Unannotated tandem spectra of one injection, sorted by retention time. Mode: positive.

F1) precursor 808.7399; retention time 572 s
	88.1126 | 210
	184.0721 | 148
	185.0785 | 11
	523.4784 | 21
	535.4374 | 15
	549.4804 | 45
	551.5008 | 120
	577.5122 | 46
	603.5312 | 12
	625.5142 | 70
	667.6050 | 18
	749.5070 | 83
	757.5844 | 11
	773.6254 | 16
	773.6810 | 13
	806.1490 | 30
	808.7325 | 1000

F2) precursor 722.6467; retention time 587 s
	88.1132 | 249
	102.1303 | 31
	184.0764 | 16
	291.2354 | 15
	369.3466 | 9
	383.3627 | 9
	581.5327 | 27
	607.5865 | 50
	662.4725 | 12
	687.7112 | 8
	704.7267 | 63
	705.4789 | 30
	705.5054 | 32
	722.6439 | 1000

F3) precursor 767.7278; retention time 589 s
	465.3945 | 104
	466.3950 | 153
	467.4086 | 613
	468.4116 | 1000
	493.4245 | 462
	494.4265 | 857
	495.4407 | 68
	496.4431 | 110
	521.4545 | 33
	522.4561 | 62
	549.4836 | 40
	550.4893 | 110
	577.5142 | 252
	578.5206 | 960
	605.5571 | 36
	606.5506 | 149
	750.6647 | 42

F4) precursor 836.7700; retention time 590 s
	88.1130 | 213
	184.0718 | 42
	523.4700 | 11
	537.4510 | 8
	549.4879 | 11
	551.4995 | 38
	577.5158 | 209
	579.5297 | 40
	605.5468 | 7
	777.5915 | 11
	819.7094 | 11
	836.7610 | 1000

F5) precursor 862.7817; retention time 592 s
	88.1134 | 144
	313.2692 | 6
	339.2896 | 7
	549.4897 | 48
	551.5022 | 92
	563.4689 | 8
	575.5013 | 140
	577.5154 | 164
	579.5360 | 6
	582.4500 | 5
	589.4816 | 20
	603.5347 | 128
	605.5309 | 8
	605.5528 | 12
	635.6011 | 11
	761.5724 | 6
	845.7191 | 30
	862.7750 | 1000

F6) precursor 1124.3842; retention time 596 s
	88.1119 | 146
	949.7333 | 137
	950.7192 | 36
	951.7313 | 95
	975.7545 | 60
	1124.3738 | 1000

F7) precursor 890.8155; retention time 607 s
	88.1135 | 199
	575.5059 | 55
	577.5185 | 288
	579.5283 | 10
	603.5358 | 50
	605.5418 | 13
	617.5152 | 19
	873.7456 | 42
	890.8079 | 1000

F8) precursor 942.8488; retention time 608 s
	88.1135 | 206
	942.8464 | 1000

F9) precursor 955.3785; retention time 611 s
	88.1138 | 611
	100.1128 | 1000
	576.5084 | 181
	577.5023 | 181
	599.5107 | 179
	649.5005 | 299
	951.7396 | 362

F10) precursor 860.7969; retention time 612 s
	263.2360 | 32
	538.4891 | 86
	539.4906 | 68
	561.4857 | 928
	563.5019 | 1000
	573.4865 | 96
	575.5020 | 300
	587.4995 | 273
	589.5176 | 158
	601.5167 | 938
	843.7366 | 214

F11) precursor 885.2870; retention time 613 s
	287.2361 | 68
	537.4843 | 60
	551.5006 | 75
	563.5005 | 1000
	564.5075 | 187
	575.5028 | 157
	580.8266 | 253
	581.8340 | 153
	585.4867 | 159
	599.5016 | 72
	611.5011 | 190
	612.8868 | 156
	613.8935 | 77
	625.5186 | 185
	866.8317 | 88
	867.7401 | 233
	877.7228 | 89
	885.2853 | 922

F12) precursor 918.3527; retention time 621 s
	612.8840 | 157
	613.8885 | 925
	614.8953 | 154
	918.3476 | 1000

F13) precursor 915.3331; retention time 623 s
	609.8652 | 91
	610.8719 | 647
	611.8782 | 660
	612.8845 | 474
	613.8901 | 217
	614.8924 | 35
	915.3303 | 1000

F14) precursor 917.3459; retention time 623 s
	611.8790 | 253
	612.8831 | 1000
	613.8896 | 776
	614.8958 | 175
	917.3428 | 990

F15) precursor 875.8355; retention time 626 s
	263.2363 | 44
	551.5016 | 41
	552.5046 | 64
	573.4854 | 53
	574.4905 | 99
	575.5018 | 590
	576.5046 | 888
	577.5168 | 589
	578.5197 | 867
	579.5341 | 40
	580.5356 | 69
	601.5173 | 612
	602.5205 | 1000
	603.5335 | 44
	604.5364 | 102
	840.7509 | 60
	858.7613 | 316
	872.9924 | 38

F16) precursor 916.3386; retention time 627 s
	610.8709 | 72
	611.8777 | 615
	612.8848 | 570
	613.8907 | 249
	614.8933 | 38
	916.3366 | 1000

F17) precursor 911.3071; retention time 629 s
	606.8494 | 147
	607.8549 | 202
	608.8559 | 177
	608.8954 | 10
	609.8727 | 113
	610.8743 | 108
	611.8806 | 82
	612.8782 | 25
	613.8690 | 19
	654.5453 | 7
	810.6205 | 11
	911.3063 | 1000

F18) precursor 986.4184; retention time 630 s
	88.1128 | 121
	102.1297 | 51
	654.6066 | 13
	655.6049 | 27
	655.6349 | 15
	719.5771 | 14
	959.7426 | 11
	959.7841 | 5
	959.8103 | 5
	959.8519 | 77
	986.4158 | 1000

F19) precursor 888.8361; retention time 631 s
	263.2371 | 35
	575.5032 | 156
	577.5179 | 59
	587.5025 | 93
	589.5182 | 1000
	591.5338 | 949
	601.5181 | 947
	603.5333 | 226
	615.5343 | 213
	871.7725 | 189

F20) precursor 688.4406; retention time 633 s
	89.0606 | 55
	133.0848 | 45
	133.0989 | 45
	177.1098 | 58
	309.1954 | 68
	367.3388 | 130
	369.3482 | 1000
	415.2308 | 39
	483.3744 | 64
	503.3127 | 717
	671.4997 | 151
	671.5180 | 50
	673.5934 | 50

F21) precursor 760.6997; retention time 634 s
	88.0763 | 69
	88.1133 | 878
	184.0728 | 562
	185.0752 | 28
	760.6934 | 1000

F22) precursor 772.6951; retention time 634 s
	83.0870 | 20
	100.1123 | 247
	184.0717 | 18
	343.1924 | 89
	344.1973 | 67
	369.3559 | 23
	370.3519 | 28
	772.6946 | 1000

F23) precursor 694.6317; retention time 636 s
	369.3505 | 124
	370.3533 | 497
	371.3578 | 842
	372.3609 | 604
	373.3652 | 164
	407.2545 | 32
	579.5344 | 1000
	677.5970 | 48
	694.6273 | 561

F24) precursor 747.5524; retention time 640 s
	135.1181 | 33
	147.1151 | 83
	161.1320 | 90
	184.0724 | 44
	219.2060 | 86
	287.2706 | 43
	319.1939 | 1000
	351.2274 | 31
	369.3486 | 974
	379.2173 | 372
	379.2569 | 110
	671.5725 | 47

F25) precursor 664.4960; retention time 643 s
	88.1112 | 120
	102.1255 | 128
	287.2759 | 114
	369.3516 | 1000
	439.2023 | 99
	495.2719 | 150
	496.2586 | 331
	496.2946 | 135
	551.3377 | 158
	552.3354 | 517
	562.4038 | 96
	563.4040 | 192
	577.4171 | 498
	608.3621 | 133
	608.3945 | 509
	629.5284 | 658
	647.4568 | 439
	647.5422 | 240

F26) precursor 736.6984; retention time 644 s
	88.0757 | 42
	88.1134 | 884
	179.0016 | 39
	431.2855 | 43
	611.2575 | 38
	701.5678 | 172
	719.5845 | 47
	736.6904 | 1000

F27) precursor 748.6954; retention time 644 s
	83.0877 | 19
	100.1128 | 333
	184.0697 | 20
	319.1962 | 89
	320.2004 | 69
	369.3533 | 54
	370.3554 | 92
	379.2241 | 23
	380.2160 | 45
	731.4850 | 13
	748.6893 | 1000

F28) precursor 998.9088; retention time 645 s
	88.1132 | 118
	100.1153 | 5
	369.3515 | 6
	591.5134 | 16
	603.5402 | 7
	670.5710 | 5
	687.6219 | 9
	716.5523 | 5
	883.7941 | 14
	981.8398 | 18
	995.7223 | 15
	998.9021 | 1000

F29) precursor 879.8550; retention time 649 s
	577.5186 | 585
	578.5222 | 1000
	579.5336 | 536
	580.5368 | 920
	605.5502 | 470
	606.5531 | 957
	608.5681 | 32
	862.7847 | 41

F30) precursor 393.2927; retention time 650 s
	57.0740 | 30
	71.0862 | 48
	113.1327 | 30
	121.0315 | 39
	123.0314 | 33
	149.0228 | 1000
	150.0264 | 906
	151.0287 | 548
	167.0353 | 106
	168.0352 | 102
	169.0371 | 76
	262.1608 | 53
	280.1654 | 82
	281.1640 | 113
	297.9190 | 45
	393.2944 | 858

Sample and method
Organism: Rattus norvegicus
Study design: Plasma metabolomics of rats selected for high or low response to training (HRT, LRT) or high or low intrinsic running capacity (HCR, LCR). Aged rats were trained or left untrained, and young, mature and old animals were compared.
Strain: high capacity runner (HCR)
Time: 4 week of age
Sex: Male
Material: plasma
Method: RP LC-QTOF
Treatment: untrained control
Data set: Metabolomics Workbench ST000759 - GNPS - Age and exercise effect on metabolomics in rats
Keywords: Metabolomics Workbench, ST000759, MS analysis
